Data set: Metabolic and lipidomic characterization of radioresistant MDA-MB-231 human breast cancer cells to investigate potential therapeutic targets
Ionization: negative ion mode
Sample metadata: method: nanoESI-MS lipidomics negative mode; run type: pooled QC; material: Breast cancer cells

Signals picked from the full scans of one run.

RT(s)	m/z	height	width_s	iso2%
30	810.6	3.1e3	5	-
30	598.4	2.3e3	3	-
30	483.1	1.9e3	1	-
30	595.7	4.7e3	5	-
30	1062.6	2.7e3	6	-
30	861.7	2.5e3	1	-
30	548.3	2.1e3	7	-
30	635.1	2.0e3	12	-
30	1090.3	2.0e3	6	-
30	763.6	1.7e3	1	-
30	566.6	4.1e3	1	-
30	551.2	2.9e3	4	-
30	862.6	2.5e3	4	-
30	812.4	2.0e3	4	-
30	775.2	2.0e3	1	-
30	640.5	1.9e3	1	-
30	733.3	1.9e3	2	-
30	1086.7	1.8e3	2	-
30	1016.2	1.8e3	1	-
30	840.4	1.8e3	1	-
30	723.6	1.6e3	1	-
30	558.0	4.0e3	6	-
30	511.5	2.6e3	4	-
30	624.1	2.3e3	10	-
30	813.9	2.1e3	2	-
30	625.1	2.0e3	4	-
30	764.6	1.9e3	1	-
30	1035.7	1.9e3	3	-
30	1010.6	1.7e3	2	-
30	1089.5	1.7e3	5	-
30	758.1	4.5e3	11	-
30	551.1	3.8e3	5	-
30	640.0	2.8e3	14	-
30	549.1	2.7e3	5	-
30	629.9	2.6e3	3	-
30	634.5	2.3e3	4	-
30	1013.5	2.2e3	10	-
30	777.5	2.1e3	13	-
30	913.6	2.0e3	3	-
30	1084.2	1.9e3	4	-
30	1012.0	1.8e3	3	-
30	551.7	1.8e3	1	-
30	602.0	1.7e3	7	-
30	620.9	1.6e3	4	-
30	550.1	3.7e3	13	-
30	627.2	2.0e3	3	-
30	1093.5	1.8e3	2	-
30	857.5	1.8e3	2	-
30	623.3	1.6e3	1	-
30	567.1	4.6e3	14	-
30	557.2	4.6e3	2	-
30	509.4	3.9e3	1	-
30	613.3	3.8e3	7	-
30	832.4	2.8e3	1	-
30	510.5	2.6e3	6	-
30	638.0	2.1e3	3	-
30	771.6	2.1e3	6	-
30	548.4	2.1e3	2	-
30	911.6	2.0e3	8	-
30	846.4	1.9e3	8	-
30	742.6	1.7e3	7	-
30	1096.1	1.7e3	2	-
30	759.1	3.8e3	6	-
30	600.5	2.3e3	3	-
30	507.0	2.2e3	9	-
30	849.5	2.1e3	1	-
30	1030.2	2.0e3	3	-
30	1012.6	1.9e3	4	-
30	840.4	1.9e3	5	-
30	654.2	1.8e3	3	-
30	1035.2	1.7e3	2	-
30	602.2	1.7e3	2	-
30	814.4	1.7e3	5	-
31	835.5	4.7e3	4	-
31	580.2	4.4e3	7	-
31	889.6	3.0e3	4	-
31	750.5	3.0e3	4	-
31	1041.6	2.3e3	14	-
31	619.8	1.8e3	2	-
31	1084.6	1.7e3	2	-
31	576.2	3.6e3	3	-
31	820.5	2.2e3	6	-
31	846.5	1.8e3	2	-
31	595.4	4.0e3	3	-
31	616.5	3.8e3	2	-
31	1066.5	3.2e3	1	-
31	716.6	3.0e3	6	-
31	863.2	2.9e3	2	-
31	1064.4	2.9e3	5	-
31	812.4	2.8e3	6	-
31	883.6	2.8e3	4	-
31	810.7	2.7e3	3	-
31	844.4	2.2e3	6	-
31	639.1	2.2e3	11	-
31	1015.5	2.0e3	4	-
31	817.5	1.9e3	4	-
31	666.2	1.8e3	5	-
31	868.5	1.8e3	3	-
31	549.6	1.8e3	3	-
31	577.0	3.5e3	5	-
31	588.7	3.1e3	1	-
31	749.7	2.5e3	1	-
31	619.0	2.1e3	2	-
31	637.1	1.9e3	2	-
31	782.6	1.7e3	3	-
31	819.4	4.0e3	11	-
31	1066.9	3.9e3	4	-
31	888.5	3.6e3	2	-
31	613.6	3.5e3	9	-
31	626.0	2.8e3	10	-
31	569.4	2.6e3	3	-
31	806.3	2.5e3	3	-
31	1041.6	2.1e3	3	-
31	872.4	1.6e3	2	-
31	861.6	4.4e3	5	-
31	834.5	3.3e3	5	-
31	883.7	2.8e3	1	-
31	816.3	2.6e3	7	-
31	746.4	2.4e3	2	-
31	1058.8	1.9e3	11	-
31	482.7	1.9e3	1	-
31	622.3	1.8e3	6	-
31	857.7	1.8e3	1	-
31	483.2	1.6e3	2	-
31	557.0	4.3e3	3	-
31	616.9	3.4e3	4	-
31	773.8	3.2e3	3	-
31	775.6	2.9e3	5	-
31	745.6	2.3e3	7	-
31	620.2	2.0e3	7	-
31	1034.4	1.9e3	3	-
31	549.6	1.9e3	1	-
31	1083.8	1.8e3	1	-
31	1094.0	1.8e3	2	-
31	812.1	1.8e3	2	-
31	830.8	1.7e3	5	-
31	638.6	1.6e3	1	-
31	748.6	4.5e3	1	-
31	533.1	3.0e3	12	-
31	758.7	2.8e3	4	-
31	818.0	2.7e3	2	-
31	533.5	2.6e3	6	-
31	512.3	2.1e3	3	-
31	871.5	1.8e3	1	-
31	732.4	1.7e3	3	-
31	573.2	1.7e3	2	-
31	1069.8	1.6e3	7	-
32	805.5	3.5e3	10	-
32	834.0	3.0e3	8	-
32	836.7	2.8e3	3	-
32	580.9	2.6e3	3	-
32	722.5	2.5e3	7	-
32	599.5	2.4e3	8	-
32	792.5	2.3e3	3	-
32	659.1	1.9e3	2	-
32	1088.5	1.8e3	6	-
32	626.6	1.8e3	1	-
32	1029.6	1.7e3	4	-
32	604.9	1.7e3	3	-
32	811.6	1.6e3	3	-
32	567.7	4.1e3	2	-
32	556.6	3.6e3	6	-
32	1062.2	2.6e3	6	-
32	831.0	2.0e3	5	-
32	793.4	1.9e3	3	-
32	693.5	1.7e3	3	-
32	816.4	2.4e3	7	-
32	601.0	2.3e3	7	-
32	634.9	2.2e3	7	-
32	553.0	2.1e3	6	-
32	1037.7	1.9e3	1	-
32	512.3	1.9e3	1	-
32	644.1	1.8e3	3	-
32	556.1	1.6e3	1	-
32	590.1	4.4e3	6	-
32	589.1	3.5e3	6	-
32	606.3	3.3e3	7	-
32	864.6	3.0e3	5	-
32	832.0	2.8e3	28	-
32	814.4	2.5e3	5	-
32	639.4	2.2e3	3	-
32	523.1	2.2e3	3	-
32	732.0	1.9e3	2	-
32	1037.4	1.9e3	9	-
32	643.2	1.8e3	3	-
32	1086.9	1.8e3	9	-
32	776.6	3.4e3	6	-
32	832.3	3.3e3	2	-
32	810.2	3.0e3	6	-
32	639.9	3.0e3	4	-
32	775.5	2.8e3	5	-
32	804.4	2.8e3	7	-
32	783.4	2.7e3	3	-
32	1086.3	2.3e3	7	-
32	508.2	2.2e3	6	-
32	1097.4	2.0e3	1	-
32	1060.9	1.9e3	1	-
32	483.8	1.8e3	3	-
32	1035.4	1.8e3	4	-
32	1083.4	1.7e3	2	-
32	909.7	1.6e3	2	-
32	629.1	1.6e3	1	-
32	1066.6	3.4e3	10	-
32	630.9	3.0e3	6	-
32	630.3	2.9e3	10	-
32	579.6	2.8e3	8	-
32	552.4	2.6e3	3	-
32	507.1	2.2e3	4	-
32	804.2	2.1e3	5	-
32	1060.4	2.1e3	3	-
32	658.0	2.0e3	7	-
32	821.5	2.0e3	7	-
32	556.0	1.8e3	2	-
32	1011.3	1.8e3	1	-
32	1089.1	1.7e3	2	-
32	762.6	2.6e3	6	-
32	1068.6	2.5e3	8	-
32	1061.7	2.5e3	14	-
32	1089.6	2.3e3	6	-
32	642.0	2.3e3	5	-
32	512.0	2.0e3	1	-
32	618.6	1.8e3	1	-
32	624.6	1.7e3	3	-
33	612.9	4.3e3	1	-
33	539.8	2.6e3	9	-
33	598.6	2.3e3	7	-
33	791.2	1.8e3	2	-
33	1096.9	1.8e3	1	-
33	889.6	3.1e3	4	-
33	1065.8	3.2e3	7	-
33	656.4	2.6e3	2	-
33	811.1	2.0e3	7	-
33	643.0	2.0e3	7	-
33	1055.8	2.0e3	3	-
33	570.2	2.0e3	4	-
33	818.4	4.6e3	3	-
33	832.4	2.9e3	15	-
33	746.5	2.2e3	5	-
33	1087.1	1.9e3	6	-
33	625.1	1.8e3	1	-
33	602.2	1.7e3	1	-
33	540.1	4.0e3	10	-
33	549.7	2.3e3	1	-
33	1044.2	2.1e3	3	-
33	846.2	1.9e3	1	-
33	1082.8	1.7e3	2	-
33	847.5	1.7e3	3	-
33	558.2	4.2e3	5	-
33	864.5	3.4e3	4	-
33	757.6	3.2e3	5	-
33	508.3	2.3e3	3	-
33	644.1	1.7e3	2	-
33	810.5	3.2e3	6	-
33	1013.8	2.1e3	1	-
33	1090.5	2.0e3	8	-
33	1059.4	2.0e3	1	-
33	524.1	1.8e3	2	-
33	635.5	1.8e3	2	-
33	836.5	4.0e3	6	-
33	552.2	3.9e3	10	-
33	591.3	3.3e3	4	-
33	600.2	2.8e3	5	-
33	890.7	2.6e3	3	-
33	744.6	2.0e3	7	-
33	1034.8	1.9e3	2	-
34	613.1	4.0e3	5	-
34	766.6	3.2e3	3	-
34	1041.5	3.1e3	1	-
34	605.9	2.8e3	6	-
34	719.5	2.7e3	4	-
34	844.4	2.5e3	4	-
34	845.5	2.3e3	6	-
34	835.1	2.0e3	1	-
34	838.6	1.8e3	2	-
34	871.6	1.7e3	3	-
34	1035.6	1.6e3	1	-
34	784.0	3.8e3	16	-
34	588.7	3.3e3	8	-
34	1040.4	2.9e3	3	-
34	1064.8	2.7e3	14	-
34	834.8	2.6e3	2	-
34	634.1	2.5e3	2	-
34	1015.6	2.1e3	2	-
34	873.5	2.1e3	4	-
34	598.7	2.1e3	3	-
34	628.2	2.0e3	7	-
34	554.9	2.0e3	2	-
34	1036.4	1.9e3	12	-
34	576.7	1.8e3	1	-
34	859.6	1.7e3	5	-
34	750.6	3.4e3	3	-
34	579.3	3.3e3	10	-
34	576.3	2.7e3	1	-
34	619.2	2.1e3	11	-
34	793.4	1.9e3	1	-
34	1089.3	1.8e3	1	-
34	620.2	1.8e3	3	-
34	875.7	1.7e3	3	-
34	539.6	3.9e3	3	-
34	618.3	3.2e3	6	-
34	1012.8	2.7e3	1	-
34	540.4	2.6e3	5	-
34	811.6	2.3e3	1	-
34	622.0	2.2e3	9	-
34	1036.6	2.1e3	5	-
34	862.6	2.1e3	3	-
34	601.4	2.0e3	2	-
34	865.4	1.8e3	3	-
34	548.1	1.8e3	5	-
34	646.1	1.7e3	1	-
34	590.4	3.5e3	2	-
34	774.5	3.4e3	4	-
34	833.4	2.9e3	4	-
34	764.4	2.8e3	3	-
34	648.2	2.3e3	11	-
34	716.6	2.2e3	4	-
34	1072.3	1.7e3	1	-
34	872.6	1.7e3	2	-
34	537.8	3.9e3	5	-
34	761.8	3.9e3	1	-
34	1038.6	3.3e3	3	-
34	533.0	3.0e3	10	-
34	832.5	2.8e3	6	-
34	889.6	2.7e3	3	-
34	641.3	2.5e3	8	-
34	1062.9	2.0e3	2	-
34	1097.6	1.9e3	3	-
34	553.1	1.8e3	7	-
34	1070.1	1.6e3	3	-
34	592.1	4.5e3	7	-
34	595.0	4.3e3	2	-
34	818.6	4.0e3	1	-
34	580.6	3.6e3	4	-
34	831.6	2.8e3	17	-
34	817.3	2.4e3	3	-
34	649.1	2.2e3	6	-
34	1037.5	2.1e3	2	-
34	857.5	2.0e3	4	-
34	524.2	1.7e3	4	-
34	1096.6	1.7e3	1	-
34	1051.8	1.6e3	1	-
34	580.2	4.6e3	6	-
34	861.6	3.7e3	8	-
34	588.3	3.6e3	3	-
34	820.4	3.3e3	1	-
34	762.3	3.1e3	16	-
34	806.0	2.3e3	5	-
34	1043.6	2.3e3	6	-
34	766.6	2.2e3	3	-
34	1053.1	1.9e3	2	-
35	636.0	2.6e3	10	-
35	569.1	2.5e3	8	-
35	1088.5	2.4e3	2	-
35	884.6	1.8e3	8	-
35	743.6	1.7e3	1	-
35	404.2	1.7e3	4	-
35	1094.5	1.6e3	1	-
35	588.1	4.6e3	5	-
35	863.7	4.2e3	1	-
35	581.3	3.1e3	4	-
35	790.8	2.8e3	1	-
35	1063.8	2.8e3	6	-
35	783.1	2.1e3	4	-
35	782.4	1.6e3	1	-
35	560.4	4.4e3	2	-
35	776.5	3.5e3	3	-
35	617.8	3.3e3	5	-
35	593.1	2.9e3	4	-
35	1068.4	2.6e3	11	-
35	548.3	2.2e3	4	-
35	839.5	1.8e3	4	-
35	667.2	1.8e3	1	-
35	644.1	1.7e3	4	-
35	602.0	1.6e3	1	-
35	534.3	4.3e3	1	-
35	615.2	3.5e3	6	-
35	1068.7	3.0e3	4	-
35	659.1	2.1e3	2	-
35	605.6	1.9e3	2	-
35	604.6	1.8e3	4	-
35	568.1	4.5e3	2	-
35	750.6	3.2e3	9	-
35	557.4	2.7e3	2	-
35	792.5	2.5e3	4	-
35	819.1	2.5e3	6	-
35	1013.5	1.7e3	1	-
35	654.9	1.7e3	2	-
35	590.1	4.1e3	8	-
35	744.6	3.0e3	1	-
35	624.3	2.7e3	6	-
35	508.4	2.3e3	4	-
35	913.6	2.2e3	9	-
35	1038.1	2.0e3	7	-
35	835.2	3.3e3	3	-
35	639.2	1.9e3	2	-
35	732.6	1.9e3	2	-
35	484.3	1.9e3	1	-
35	658.3	1.9e3	4	-
35	621.0	1.9e3	3	-
35	802.4	1.6e3	2	-
